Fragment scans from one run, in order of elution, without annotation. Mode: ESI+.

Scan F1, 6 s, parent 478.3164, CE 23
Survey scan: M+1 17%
60.0337  54%
90.9649  49%
110.0307  43%
129.1046  50%
158.9080  44%
202.0656  100%
228.9691  93%
231.1625  53%
273.9395  45%
326.2685  49%

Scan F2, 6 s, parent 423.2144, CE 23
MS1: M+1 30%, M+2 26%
56.0701  6%
83.0223  6%
88.9783  8%
146.1680  5%
163.9336  6%
198.1967  5%
203.7622  5%
209.0805  6%
339.3052  5%
423.2139  100%

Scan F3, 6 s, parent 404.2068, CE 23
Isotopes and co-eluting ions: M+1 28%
85.8709  50%
142.0735  52%
148.1414  54%
202.0889  100%
246.9843  57%
280.7462  49%
354.2823  55%

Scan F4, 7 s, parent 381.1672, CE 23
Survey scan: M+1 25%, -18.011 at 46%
54.8913  5%
122.8831  6%
156.0665  5%
234.9196  5%
237.9868  5%
381.1674  100%

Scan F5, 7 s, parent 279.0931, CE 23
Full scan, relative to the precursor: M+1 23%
54.1520  5%
65.5021  5%
70.7859  6%
77.4632  5%
87.3134  6%
103.9375  5%
104.4564  5%
144.5199  5%
279.0932  100%

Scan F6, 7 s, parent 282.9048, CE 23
88.0898  100%
140.0057  94%

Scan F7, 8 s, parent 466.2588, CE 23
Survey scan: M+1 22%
153.0674  78%
228.9669  100%
280.9909  94%
403.0515  72%

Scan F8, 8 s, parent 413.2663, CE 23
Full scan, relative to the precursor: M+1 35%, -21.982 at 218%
133.1605  14%
202.0890  31%
216.8569  18%
384.8766  17%
413.2679  100%

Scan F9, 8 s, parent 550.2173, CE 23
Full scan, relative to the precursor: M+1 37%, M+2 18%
202.0890  100%
296.0130  49%
333.2925  48%
375.4203  48%
394.9118  54%
463.0633  61%

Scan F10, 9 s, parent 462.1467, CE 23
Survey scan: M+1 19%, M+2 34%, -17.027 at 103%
89.9167  51%
181.8777  51%
190.1169  48%
228.9664  100%
355.1239  53%

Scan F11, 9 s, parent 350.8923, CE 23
71.9467  71%
90.9766  100%
183.1169  71%
198.1852  67%
203.0710  75%
249.3056  65%
299.8214  80%

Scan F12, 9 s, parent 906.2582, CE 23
107.9670  34%
137.1770  38%
202.0890  53%
240.9392  35%
355.0700  83%
373.2705  45%
429.0874  100%
447.0751  39%
624.6238  36%
714.1115  37%

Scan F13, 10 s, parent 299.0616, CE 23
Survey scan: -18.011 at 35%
50.9637  52%
141.0316  62%
202.0890  83%
225.1278  86%
299.0628  100%

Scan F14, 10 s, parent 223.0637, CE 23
56.0016  23%
96.9343  24%
100.8645  18%
102.1059  21%
104.1286  19%
111.1511  20%
125.1473  24%
223.0632  100%

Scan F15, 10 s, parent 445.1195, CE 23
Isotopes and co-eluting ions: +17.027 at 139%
55.5696  100%
58.3561  83%
75.4467  96%
97.5786  86%
98.8827  95%
195.9634  93%

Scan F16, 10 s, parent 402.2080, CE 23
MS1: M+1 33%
59.6885  53%
83.7043  65%
133.3878  52%
136.4566  52%
202.0659  79%
202.0889  100%
213.8634  53%
220.5458  56%

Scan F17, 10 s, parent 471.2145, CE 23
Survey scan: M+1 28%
75.8897  14%
128.1218  14%
191.8503  15%
202.0890  30%
277.1445  17%
454.7379  16%
471.2143  100%

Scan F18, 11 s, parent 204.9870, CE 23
58.9845  8%
76.0698  8%
88.9782  18%
104.0691  10%
105.1420  10%
204.9872  100%

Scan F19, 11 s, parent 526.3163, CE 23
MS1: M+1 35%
67.4981  94%
76.6515  77%
94.9433  88%
228.9716  100%
482.9744  81%

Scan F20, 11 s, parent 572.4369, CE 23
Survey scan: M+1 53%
129.0771  38%
136.0155  33%
173.8649  32%
191.1666  33%
228.9602  100%
262.2753  35%
537.4587  33%
555.5878  33%

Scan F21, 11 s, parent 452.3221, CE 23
112.0602  11%
228.9655  100%
261.8673  15%
302.7360  15%

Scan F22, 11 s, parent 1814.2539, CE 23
186.3090  72%
322.4070  66%
325.0494  68%
346.6886  86%
431.3307  67%
568.4967  71%
709.9759  77%
1386.2295  100%

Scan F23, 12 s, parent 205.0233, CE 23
88.9781  21%
205.0230  100%

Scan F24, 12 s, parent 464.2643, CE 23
59.9262  14%
67.0025  14%
90.0904  14%
108.9113  14%
163.8738  13%
228.9656  100%
287.9735  13%
357.6786  14%
367.7148  14%

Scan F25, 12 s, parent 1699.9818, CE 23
155.8598  98%
156.1017  84%
169.5202  86%
170.6856  85%
173.7453  81%
214.3214  93%
228.9674  88%
247.2664  79%
267.3669  84%
347.6940  84%
452.3220  100%
550.4281  81%
672.8951  87%
1108.9591  91%
1232.0281  95%
1428.1388  98%

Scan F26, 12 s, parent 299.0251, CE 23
225.1275  69%
228.9629  100%
279.2491  50%

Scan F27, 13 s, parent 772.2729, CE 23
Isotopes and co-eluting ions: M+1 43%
137.1356  50%
161.8241  45%
166.0382  53%
202.0656  100%
378.8985  43%
568.7183  47%
689.1112  51%
689.1997  66%
715.2905  47%

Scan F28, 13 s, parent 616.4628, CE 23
214.8696  81%
216.1016  90%
247.0594  87%
396.6766  100%

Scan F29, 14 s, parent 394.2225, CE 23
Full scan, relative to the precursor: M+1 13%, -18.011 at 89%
71.0500  63%
88.9782  69%
93.8895  67%
228.9624  100%
242.9581  73%
363.2538  69%

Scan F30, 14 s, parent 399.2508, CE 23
87.0465  75%
94.0122  59%
209.2544  61%
228.9652  100%
322.9682  73%
336.1972  69%
338.4179  60%
343.7113  62%

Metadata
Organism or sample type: Homo sapiens
Mass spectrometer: Thermo Orbitrap Exploris 240
Strain: HFF-hTERT fibroblasts
Material: cultured fibroblast cells
Treatment: HCMV infection (TB40/E-GFP)
Time: 24 hours post infection
Study: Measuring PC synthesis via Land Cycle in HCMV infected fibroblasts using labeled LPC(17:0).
